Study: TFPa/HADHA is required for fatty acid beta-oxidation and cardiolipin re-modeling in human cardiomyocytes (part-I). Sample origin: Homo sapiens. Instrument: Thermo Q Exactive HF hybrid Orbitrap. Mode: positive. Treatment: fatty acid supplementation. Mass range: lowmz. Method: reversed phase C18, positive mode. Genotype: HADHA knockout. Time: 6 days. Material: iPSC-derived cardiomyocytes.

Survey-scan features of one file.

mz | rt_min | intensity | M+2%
435.322 | 10.64 | 2.0e5 | -
132.166 | 10.64 | 1.9e5 | -
196.159 | 10.64 | 1.9e5 | -
214.033 | 10.64 | 1.8e5 | -
216.095 | 10.65 | 8.7e5 | -
219.047 | 10.65 | 7.0e5 | -
214.105 | 10.65 | 5.0e5 | -
887.745 | 10.66 | 2.8e5 | -
210.058 | 10.66 | 2.4e5 | -
149.016 | 10.66 | 2.4e5 | -
999.904 | 10.66 | 1.8e5 | -
882.795 | 10.66 | 1.6e6 | -
908.807 | 10.66 | 1.2e6 | -
857.784 | 10.66 | 3.5e5 | -
231.951 | 10.66 | 3.0e5 | -
885.808 | 10.66 | 2.2e5 | -
919.771 | 10.66 | 1.8e5 | -
915.820 | 10.67 | 9.1e5 | -
845.700 | 10.67 | 2.6e5 | -
910.869 | 10.68 | 3.8e5 | -
132.138 | 10.68 | 1.0e6 | -
214.109 | 10.68 | 3.1e5 | -
908.860 | 10.69 | 2.0e6 | -
893.834 | 10.70 | 4.3e5 | -
876.721 | 10.71 | 1.9e6 | -
914.816 | 10.71 | 1.6e6 | -
907.851 | 10.71 | 1.3e6 | -
206.189 | 10.71 | 1.0e6 | -
871.715 | 10.71 | 6.5e5 | -
206.195 | 10.71 | 6.3e5 | -
872.717 | 10.71 | 6.2e5 | -
206.440 | 10.71 | 5.7e5 | -
881.831 | 10.71 | 4.9e5 | -
821.264 | 10.71 | 4.3e5 | -
212.699 | 10.71 | 2.6e6 | -
212.943 | 10.71 | 2.5e6 | -
1004.863 | 10.71 | 1.9e6 | -
876.881 | 10.71 | 1.7e6 | -
212.950 | 10.71 | 1.6e6 | -
909.866 | 10.71 | 1.3e6 | -
940.831 | 10.71 | 1.1e6 | -
891.812 | 10.71 | 9.6e5 | -
206.445 | 10.71 | 3.2e5 | -
892.827 | 10.72 | 1.0e6 | -
897.731 | 10.72 | 8.3e5 | -
188.054 | 10.72 | 8.2e5 | -
603.534 | 10.74 | 1.4e6 | -
917.828 | 10.74 | 6.8e5 | -
1006.870 | 10.74 | 5.2e5 | -
909.410 | 10.74 | 4.3e5 | -
932.862 | 10.75 | 2.3e6 | -
225.700 | 10.75 | 2.2e6 | -
219.454 | 10.75 | 1.8e6 | -
225.951 | 10.75 | 1.5e6 | -
225.707 | 10.75 | 1.4e6 | -
918.842 | 10.75 | 1.2e6 | -
236.167 | 10.75 | 1.2e6 | -
304.213 | 10.75 | 1.1e6 | -
225.958 | 10.75 | 9.1e5 | -
668.634 | 10.75 | 8.6e5 | -
884.766 | 10.75 | 2.9e5 | -
214.101 | 10.75 | 1.1e6 | -
987.914 | 10.77 | 2.5e6 | -
883.760 | 10.77 | 2.3e6 | -
958.879 | 10.77 | 1.2e6 | -
939.716 | 10.77 | 3.5e5 | -
158.023 | 10.77 | 2.6e5 | -
135.084 | 10.78 | 5.7e5 | -
279.176 | 10.79 | 3.0e5 | -
214.073 | 10.80 | 4.0e5 | -
806.759 | 10.80 | 3.9e5 | -
915.776 | 10.80 | 3.4e5 | -
724.718 | 10.80 | 2.3e5 | -
832.775 | 10.81 | 2.1e6 | -
923.745 | 10.81 | 8.1e5 | 43
959.883 | 10.81 | 6.7e5 | -
889.762 | 10.81 | 5.5e5 | -
944.862 | 10.81 | 4.7e5 | -
1030.879 | 10.81 | 4.5e5 | -
863.747 | 10.81 | 4.1e5 | -
720.666 | 10.81 | 4.0e5 | -
965.732 | 10.81 | 3.6e5 | -
130.164 | 10.81 | 3.6e5 | -
575.504 | 10.81 | 2.7e5 | -
224.201 | 10.81 | 2.5e5 | -
983.804 | 10.82 | 3.0e5 | -
198.177 | 10.82 | 2.9e5 | -
936.838 | 10.82 | 2.8e5 | -
233.112 | 10.83 | 5.0e5 | -
213.230 | 10.83 | 2.9e5 | -
864.751 | 10.83 | 2.2e5 | -
214.080 | 10.84 | 1.4e6 | -
214.074 | 10.84 | 5.8e5 | -
279.145 | 10.84 | 4.3e5 | -
447.347 | 10.84 | 3.6e5 | -
984.807 | 10.84 | 2.5e5 | -
210.313 | 10.84 | 1.8e5 | -
214.953 | 10.85 | 2.4e5 | -
213.232 | 10.85 | 2.3e5 | -
214.032 | 10.85 | 2.0e5 | -
210.058 | 10.85 | 2.1e5 | -
949.761 | 10.86 | 5.9e5 | -
124.087 | 10.86 | 3.6e5 | -
936.796 | 10.86 | 2.5e5 | -
970.878 | 10.86 | 2.5e5 | -
998.911 | 10.87 | 2.2e6 | 30
1012.927 | 10.87 | 1.3e6 | 31
782.760 | 10.87 | 8.3e5 | 9
984.895 | 10.87 | 4.7e5 | -
393.291 | 10.87 | 4.2e5 | -
232.204 | 10.87 | 4.2e5 | -
509.493 | 10.87 | 4.2e5 | -
787.715 | 10.87 | 2.8e5 | -
350.254 | 10.87 | 2.6e5 | -
232.455 | 10.87 | 2.6e5 | -
130.153 | 10.87 | 2.4e5 | -
232.211 | 10.87 | 2.2e5 | -
371.315 | 10.87 | 1.8e5 | -
810.782 | 10.87 | 4.1e5 | -
991.746 | 10.87 | 2.5e5 | 68
897.861 | 10.87 | 1.8e5 | -
214.102 | 10.89 | 1.1e6 | -
230.140 | 10.89 | 3.1e5 | -
210.315 | 10.89 | 2.0e5 | -
217.967 | 10.89 | 1.8e5 | -
813.731 | 10.90 | 5.6e5 | 14
953.927 | 10.90 | 3.3e5 | -
663.453 | 10.90 | 1.9e5 | -
971.881 | 10.90 | 1.8e5 | -
808.775 | 10.90 | 2.6e6 | -
864.801 | 10.90 | 2.4e6 | 21
874.788 | 10.90 | 1.2e6 | -
1024.927 | 10.90 | 1.1e6 | 32
838.785 | 10.90 | 8.6e5 | 16
1038.942 | 10.90 | 7.6e5 | -
537.525 | 10.90 | 7.3e5 | -
939.910 | 10.90 | 5.8e5 | -
983.877 | 10.90 | 5.7e5 | -
535.509 | 10.90 | 5.0e5 | -
918.885 | 10.90 | 4.5e5 | -
563.540 | 10.90 | 4.4e5 | -
868.826 | 10.90 | 3.8e5 | -
878.854 | 10.90 | 3.1e5 | -
930.885 | 10.90 | 3.0e5 | -
587.540 | 10.90 | 2.8e5 | -
975.776 | 10.90 | 2.6e5 | -
149.030 | 10.90 | 2.4e5 | -
944.901 | 10.90 | 2.1e5 | -
238.708 | 10.90 | 2.1e5 | -
890.816 | 10.91 | 1.7e6 | 24
561.524 | 10.91 | 8.0e5 | -
904.869 | 10.91 | 7.0e5 | -
817.764 | 10.91 | 2.6e5 | -
210.084 | 10.91 | 2.1e5 | -
1010.910 | 10.91 | 2.0e5 | -
791.749 | 10.91 | 2.0e5 | -
925.895 | 10.91 | 1.9e5 | -
905.873 | 10.93 | 4.8e5 | -
892.869 | 10.93 | 1.8e5 | -
839.747 | 10.94 | 2.1e6 | 24
865.761 | 10.94 | 1.2e6 | 22
895.773 | 10.94 | 3.4e5 | -
945.905 | 10.94 | 2.0e5 | -
213.230 | 10.94 | 2.0e5 | -
142.996 | 10.95 | 2.1e5 | -
937.839 | 10.95 | 2.1e5 | -
981.867 | 10.96 | 2.5e6 | -
209.081 | 10.96 | 1.8e6 | -
985.819 | 10.96 | 8.5e5 | -
916.831 | 10.96 | 6.2e5 | -
338.233 | 10.96 | 6.2e5 | -
916.781 | 10.96 | 3.2e5 | -
863.819 | 10.96 | 2.6e5 | -
192.074 | 10.96 | 2.2e5 | -
976.781 | 10.96 | 1.9e5 | -
910.823 | 10.96 | 1.2e6 | -
369.352 | 10.96 | 3.4e5 | -
750.558 | 10.96 | 3.4e5 | -
213.191 | 10.96 | 2.8e5 | -
338.342 | 10.96 | 2.3e5 | -
190.050 | 10.96 | 2.1e5 | -
151.028 | 10.97 | 2.3e5 | -
323.197 | 10.98 | 4.9e5 | -
279.141 | 10.98 | 4.1e5 | -
923.746 | 10.98 | 1.8e5 | -
911.826 | 10.99 | 8.4e5 | -
135.084 | 10.99 | 5.4e5 | -
915.777 | 10.99 | 4.7e5 | -
889.762 | 10.99 | 4.1e5 | -
212.074 | 10.99 | 3.9e5 | -
936.839 | 10.99 | 2.2e5 | -
301.195 | 10.99 | 2.0e5 | -
325.220 | 11.00 | 2.3e5 | -
130.161 | 11.01 | 6.1e5 | -
265.144 | 11.01 | 4.2e5 | -
738.734 | 11.01 | 2.8e5 | -
317.115 | 11.01 | 4.0e5 | -
435.322 | 11.01 | 2.5e5 | -
1050.942 | 11.01 | 2.3e5 | -
413.266 | 11.02 | 2.4e6 | -
